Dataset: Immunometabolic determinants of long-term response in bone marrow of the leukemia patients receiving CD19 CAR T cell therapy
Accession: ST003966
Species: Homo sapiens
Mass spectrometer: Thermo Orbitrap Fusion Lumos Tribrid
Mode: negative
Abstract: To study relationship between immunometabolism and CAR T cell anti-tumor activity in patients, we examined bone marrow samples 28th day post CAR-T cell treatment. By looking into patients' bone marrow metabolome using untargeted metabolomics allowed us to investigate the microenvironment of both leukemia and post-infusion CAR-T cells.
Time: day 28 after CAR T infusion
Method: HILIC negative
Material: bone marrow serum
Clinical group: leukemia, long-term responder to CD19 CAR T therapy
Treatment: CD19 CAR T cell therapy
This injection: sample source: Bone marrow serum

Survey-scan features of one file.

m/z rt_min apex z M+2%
146.046 7.43 1.8e5 - -
119.017 7.44 1.0e6 - -
308.099 7.45 1.1e6 1 -
620.055 7.45 2.7e5 - -
314.024 7.45 1.7e5 - -
702.058 7.45 1.2e5 - -
232.020 7.45 1.0e5 - -
117.056 7.45 9.1e4 - -
456.048 7.46 1.2e6 1 11
292.042 7.46 1.1e6 - -
279.060 7.46 8.8e5 1 -
538.051 7.46 5.5e5 1 -
240.049 7.46 1.7e5 - -
440.998 7.46 1.4e5 - -
358.995 7.46 1.2e5 - -
396.026 7.46 1.2e5 - -
478.030 7.46 8.6e4 - -
443.067 7.46 7.8e4 - -
179.038 7.47 6.9e5 1 -
101.024 7.47 4.8e5 - -
213.013 7.47 2.3e5 - -
129.056 7.47 1.9e5 - -
264.010 7.47 1.1e5 - -
154.062 7.47 7.0e4 - -
294.051 7.48 3.9e5 - -
266.070 7.48 1.1e5 - -
143.026 7.49 9.1e5 1 -
272.069 7.49 6.3e5 - -
390.039 7.49 1.6e5 - -
233.058 7.49 1.1e5 - -
202.041 7.49 1.0e5 - -
117.019 7.50 1.0e6 - -
391.045 7.50 6.7e5 - -
473.048 7.50 3.8e5 - -
260.023 7.50 2.0e5 - -
555.051 7.50 1.4e5 - -
221.004 7.50 9.9e4 - -
282.005 7.50 9.2e4 - -
196.061 7.51 1.5e5 - -
113.024 7.52 4.1e5 - -
94.981 7.52 2.4e5 - -
235.121 7.52 1.3e5 - -
253.093 7.52 1.2e5 - -
180.034 7.52 1.2e5 - -
352.213 7.52 8.6e4 - -
120.017 7.52 8.0e4 - -
119.035 7.53 4.5e5 - -
143.991 7.53 2.1e5 - -
276.992 7.53 1.8e5 - -
335.034 7.53 1.3e5 - -
373.011 7.53 1.2e5 - -
201.038 7.53 9.6e4 - -
362.982 7.53 9.5e4 - -
117.001 7.53 8.6e4 - -
375.179 7.53 7.2e4 - -
452.135 7.53 7.2e4 - -
633.037 7.54 6.6e5 - -
715.039 7.54 2.1e5 1 -
358.995 7.54 1.3e5 - -
156.991 7.54 9.4e4 - -
430.069 7.56 2.5e5 1 -
187.022 7.56 1.7e5 - -
201.020 7.56 1.6e5 - -
512.072 7.56 1.5e5 - -
303.034 7.56 1.2e5 - -
102.056 7.57 1.1e6 1 -
184.059 7.57 9.3e5 1 -
348.065 7.57 2.3e5 - -
143.991 7.57 2.3e5 - -
221.155 7.57 1.6e5 - -
99.006 7.57 1.4e5 - -
266.062 7.57 1.4e5 - -
101.002 7.57 8.4e4 - -
594.075 7.57 7.3e4 - -
141.004 7.57 7.0e4 - -
177.040 7.58 1.4e5 - -
102.027 7.59 2.2e5 - -
120.038 7.59 2.2e5 - -
309.042 7.60 1.1e6 - -
203.047 7.60 1.1e6 - -
265.078 7.60 9.0e5 - -
389.035 7.60 8.6e5 1 -
105.019 7.60 8.3e5 1 -
287.060 7.60 6.4e5 - -
391.045 7.60 4.4e5 - -
143.026 7.60 3.3e5 - -
473.048 7.60 2.7e5 - -
215.033 7.60 2.3e5 - -
555.051 7.60 1.3e5 - -
99.009 7.60 8.9e4 - -
221.004 7.61 4.0e5 - -
303.008 7.61 2.5e5 - -
158.939 7.61 1.7e5 - -
385.011 7.61 1.4e5 - -
199.022 7.61 1.2e5 - -
187.072 7.61 9.1e4 - -
119.035 7.62 3.1e5 - -
101.024 7.62 3.1e5 - -
467.014 7.62 7.5e4 - -
325.114 7.63 7.2e4 - -
194.989 7.64 1.0e6 - -
551.033 7.64 6.6e5 - -
87.009 7.64 3.8e5 1 -
323.044 7.64 3.1e5 1 10
143.991 7.64 2.6e5 - -
633.037 7.64 2.5e5 - -
222.030 7.64 1.9e5 - -
280.997 7.64 1.9e5 1 14
303.034 7.64 1.5e5 - -
201.020 7.64 1.1e5 - -
715.040 7.64 9.1e4 1 -
219.015 7.64 9.0e4 - -
283.080 7.65 1.8e5 - -
154.947 7.65 1.1e5 - -
154.996 7.65 9.9e4 - -
132.067 7.65 7.0e4 - -
199.969 7.67 8.7e5 1 9
221.951 7.67 4.0e5 - -
303.954 7.67 3.3e5 - -
385.958 7.67 1.7e5 - -
261.029 7.67 1.7e5 - -
467.961 7.67 1.0e5 - -
110.025 7.68 1.7e5 - -
145.050 7.68 1.3e5 - -
139.111 7.68 9.1e4 - -
191.056 7.69 1.3e5 - -
371.045 7.69 1.1e5 - -
167.032 7.69 7.6e4 - -
185.057 7.70 5.1e5 1 -
158.939 7.70 1.7e5 - -
207.039 7.70 1.4e5 - -
267.060 7.70 1.2e5 - -
289.042 7.70 1.1e5 - -
287.052 7.72 1.7e5 - -
115.051 7.73 2.8e5 - -
197.054 7.73 2.4e5 - -
111.020 7.73 8.3e4 - -
119.017 7.75 9.8e5 - -
94.981 7.75 2.5e5 - -
130.087 7.75 1.6e5 - -
270.062 7.78 1.2e5 - -
362.982 7.78 9.6e4 - -
248.960 7.81 1.5e5 - -
131.035 7.83 2.0e5 - -
235.020 7.83 9.9e4 - -
345.016 7.83 8.2e4 - -
317.023 7.83 7.1e4 - -
146.966 7.86 4.0e5 - -
197.963 7.87 1.6e5 - -
233.924 7.87 8.6e4 - -
139.026 7.87 8.5e4 - -
231.049 7.87 1.3e5 - -
314.928 7.87 1.2e5 - -
522.953 7.87 7.1e4 - -
278.997 7.87 7.0e4 - -
254.961 7.88 2.3e5 - -
174.002 7.88 1.6e5 - -
292.892 7.88 1.4e5 - -
276.943 7.88 1.1e5 - -
256.961 7.89 2.5e5 - -
310.902 7.89 7.1e4 - -
358.946 7.90 2.2e5 1 11
440.949 7.90 1.4e5 - -
232.925 7.91 5.6e5 - -
208.935 7.91 1.6e5 - -
250.982 7.91 9.4e4 - -
236.953 7.91 7.5e4 - -
292.946 7.91 7.2e4 - -
196.073 7.92 1.8e5 1 -
149.046 7.93 4.9e5 1 -
141.013 7.93 1.4e5 - -
131.035 7.94 3.3e5 - -
132.067 7.94 1.1e5 - -
466.129 7.94 9.1e4 - -
376.060 7.94 7.6e4 - -
269.088 7.94 8.9e4 - -
242.065 7.94 7.2e4 - -
135.030 7.95 7.0e5 1 8
212.054 7.95 6.8e5 1 -
187.109 7.95 6.6e5 1 -
105.019 7.95 4.2e5 - -
167.013 7.95 4.0e5 - -
241.081 7.95 2.8e5 1 -
173.009 7.95 2.8e5 - -
129.019 7.95 1.9e5 - -
228.085 7.95 8.5e4 - -
283.091 7.95 8.4e4 - -
85.029 7.95 7.8e4 - -
227.059 7.95 7.6e4 - -
90.028 7.96 5.2e5 - -
302.122 7.96 2.4e5 1 -
128.035 7.96 2.3e5 - -
249.146 7.96 1.5e5 - -
286.000 7.96 1.1e5 - -
226.075 7.96 9.0e4 - -
317.021 7.97 8.7e5 1 -
121.044 7.97 8.5e5 1 -
179.038 7.97 6.2e5 - -
94.981 7.97 6.2e5 - -
89.043 7.97 5.7e5 1 -
293.176 7.97 5.1e5 - -
208.065 7.97 4.7e5 1 -
257.000 7.97 4.6e5 1 -
199.070 7.97 4.5e5 1 -
262.006 7.97 2.1e5 - -
145.062 7.97 1.7e5 - -
245.984 7.97 1.6e5 - -
76.970 7.97 1.3e5 - -
166.984 7.97 1.3e5 - -
120.017 7.97 1.1e5 - -
184.028 7.97 1.1e5 - -
197.994 7.97 9.8e4 - -
257.984 7.97 9.1e4 - -
77.055 7.97 8.4e4 - -
268.104 7.97 7.8e4 - -
346.047 7.97 7.5e4 - -
96.976 7.98 2.8e5 - -
252.047 7.98 2.3e5 - -
165.040 7.98 1.6e5 - -
156.997 7.98 1.1e5 - -
213.985 7.98 1.0e5 - -
178.984 7.98 1.0e5 - -
147.066 7.98 8.2e4 - -
363.076 7.98 7.9e4 - -
154.947 7.99 6.2e5 - -
334.050 7.99 3.3e5 1 -
173.957 7.99 2.2e5 1 9
416.053 7.99 2.0e5 1 -
196.994 8.00 9.6e5 1 11
167.021 8.00 7.1e5 1 -
174.954 8.00 2.4e5 - -
232.979 8.00 2.2e5 - -
241.092 8.01 4.0e5 - -
405.098 8.01 1.1e5 - -
323.095 8.01 7.6e4 - -
487.101 8.01 7.4e4 - -
130.062 8.02 7.2e5 1 -
365.117 8.02 2.1e5 - -
242.076 8.02 1.5e5 - -
112.052 8.02 9.8e4 - -
436.165 8.02 9.6e4 - -
215.040 8.02 9.2e4 - -
294.068 8.03 3.6e5 1 -
376.072 8.03 2.8e5 1 -
186.088 8.03 2.3e5 - -
188.021 8.03 1.7e5 - -
458.075 8.03 1.2e5 - -
447.120 8.03 1.1e5 - -
387.026 8.07 4.4e5 1 -
144.030 8.07 7.5e4 - -
194.989 8.08 2.4e5 - -
314.928 8.10 2.0e5 1 -
336.964 8.10 1.1e5 - -
358.946 8.11 2.4e5 1 -
440.949 8.11 1.3e5 1 21
469.030 8.11 1.2e5 1 -
174.002 8.11 1.2e5 - -
358.892 8.11 9.3e4 - -
418.913 8.11 8.3e4 - -
254.961 8.11 3.2e5 - -
146.966 8.11 2.8e5 - -
276.943 8.11 1.9e5 - -
236.953 8.11 1.6e5 - -
336.910 8.11 9.8e4 1 -
197.963 8.11 9.6e4 - -
248.960 8.11 7.4e4 - -
334.939 8.11 7.1e4 - -
255.096 8.14 1.2e5 - -
173.093 8.15 8.7e5 1 -
230.065 8.15 3.7e5 1 -
176.010 8.15 3.0e5 - -
364.060 8.15 2.8e5 1 -
314.134 8.15 2.1e5 - -
446.064 8.15 1.3e5 - -
214.033 8.15 1.3e5 - -
178.007 8.15 8.9e4 - -
282.057 8.16 3.4e5 1 -
341.094 8.17 3.7e5 1 -
423.098 8.17 1.8e5 1 -
482.135 8.17 1.4e5 1 -
203.029 8.18 7.3e5 1 -
119.054 8.18 6.4e5 1 -
400.132 8.18 3.4e5 1 -
287.010 8.18 2.5e5 - -
196.028 8.18 8.9e4 - -
398.127 8.18 8.4e4 - -
257.087 8.19 3.4e5 1 -
369.994 8.19 2.0e5 1 12
351.983 8.19 1.5e5 1 -
298.114 8.19 1.1e5 - -
256.086 8.19 1.0e5 - -
116.047 8.19 7.6e4 - -
198.050 8.19 7.2e4 - -
267.110 8.19 8.2e5 1 -
334.063 8.19 2.1e5 1 -
316.053 8.19 8.8e4 - -
268.091 8.20 7.5e5 1 -
350.095 8.20 1.7e5 - -
409.132 8.20 1.5e5 1 -
277.092 8.20 1.4e5 - -
418.132 8.20 8.2e4 - -
491.135 8.20 7.4e4 - -
209.054 8.21 5.5e5 1 -
291.057 8.21 1.5e5 - -
317.051 8.21 1.3e5 - -
373.061 8.21 8.2e4 - -
432.098 8.21 8.2e4 - -
165.019 8.23 3.8e5 1 -
217.119 8.24 1.0e5 - -
273.107 8.24 7.1e4 - -
132.067 8.25 2.1e5 - -
214.070 8.25 7.5e4 - -
314.928 8.26 1.5e5 1 -
336.910 8.26 8.4e4 - -
341.109 8.26 2.4e5 1 -
276.943 8.26 1.5e5 - -
358.946 8.26 1.5e5 1 21
377.086 8.26 1.1e5 - -
336.964 8.26 8.2e4 - -
245.043 8.29 3.0e5 - -
387.026 8.29 2.9e5 1 -
215.065 8.29 1.7e5 - -
196.994 8.30 9.6e5 - -
154.947 8.30 9.2e5 - -
305.023 8.30 4.6e5 1 -
215.033 8.30 4.0e5 1 30
247.990 8.30 2.8e5 - -
402.037 8.30 2.8e5 1 -
174.954 8.30 2.7e5 - -
239.077 8.30 2.6e5 - -
171.039 8.30 1.4e5 - -
221.031 8.30 1.3e5 - -
484.041 8.30 1.1e5 - -
469.030 8.30 7.6e4 - -
254.088 8.30 7.6e4 - -
242.176 8.30 7.3e4 - -
121.044 8.31 8.5e5 1 -
182.032 8.31 8.0e5 1 -
155.002 8.31 5.8e5 - -
117.019 8.31 4.7e5 1 4
303.005 8.31 4.0e5 1 -
173.957 8.31 3.9e5 1 -
320.034 8.31 3.8e5 1 -
232.979 8.31 3.6e5 - -
72.993 8.31 2.6e5 1 -
311.169 8.31 2.4e5 - -
194.906 8.31 2.0e5 - -
154.966 8.31 2.0e5 - -
238.031 8.31 1.9e5 - -
242.984 8.31 1.8e5 - -
325.184 8.31 1.8e5 1 -
139.026 8.31 1.3e5 - -
166.984 8.31 1.3e5 - -
236.105 8.31 1.2e5 1 -
293.114 8.31 1.1e5 - -
297.153 8.31 9.6e4 - -
209.934 8.31 9.5e4 - -
163.025 8.31 8.9e4 - -
417.049 8.31 7.0e4 - -
101.024 8.32 9.9e5 1 -
208.935 8.32 9.2e5 - -
116.929 8.32 5.5e5 - -
256.991 8.32 5.3e5 - -
210.931 8.32 3.8e5 - -
362.102 8.32 2.4e5 2 -
413.006 8.32 1.5e5 - -
278.973 8.32 1.5e5 - -
116.972 8.32 1.2e5 - -
360.976 8.32 1.1e5 - -
328.959 8.32 9.9e4 - -
197.994 8.32 8.8e4 - -
339.200 8.32 8.3e4 1 -
77.055 8.32 7.3e4 - -
248.999 8.33 7.3e5 1 -
166.996 8.33 4.1e5 - -
286.912 8.33 4.0e5 - -
250.982 8.33 3.8e5 - -
331.003 8.33 3.2e5 1 -
288.909 8.33 1.7e5 - -
252.979 8.33 1.4e5 - -
235.954 8.33 1.2e5 - -
356.981 8.33 1.2e5 - -
286.951 8.33 9.7e4 - -
268.901 8.33 7.9e4 - -
272.883 8.33 7.1e4 - -
278.000 8.34 8.6e4 - -
328.998 8.34 7.4e4 - -
313.931 8.34 7.1e4 - -
113.989 8.34 1.6e5 - -
290.088 8.37 2.2e5 1 -
259.130 8.37 1.9e5 - -
281.112 8.37 1.2e5 - -
311.666 8.38 3.9e5 2 -
358.946 8.38 2.2e5 1 16
292.946 8.38 1.5e5 - -
370.869 8.38 9.5e4 1 -
440.950 8.38 9.2e4 - -
418.913 8.38 8.4e4 - -
293.891 8.38 7.9e4 - -
396.931 8.38 7.6e4 - -
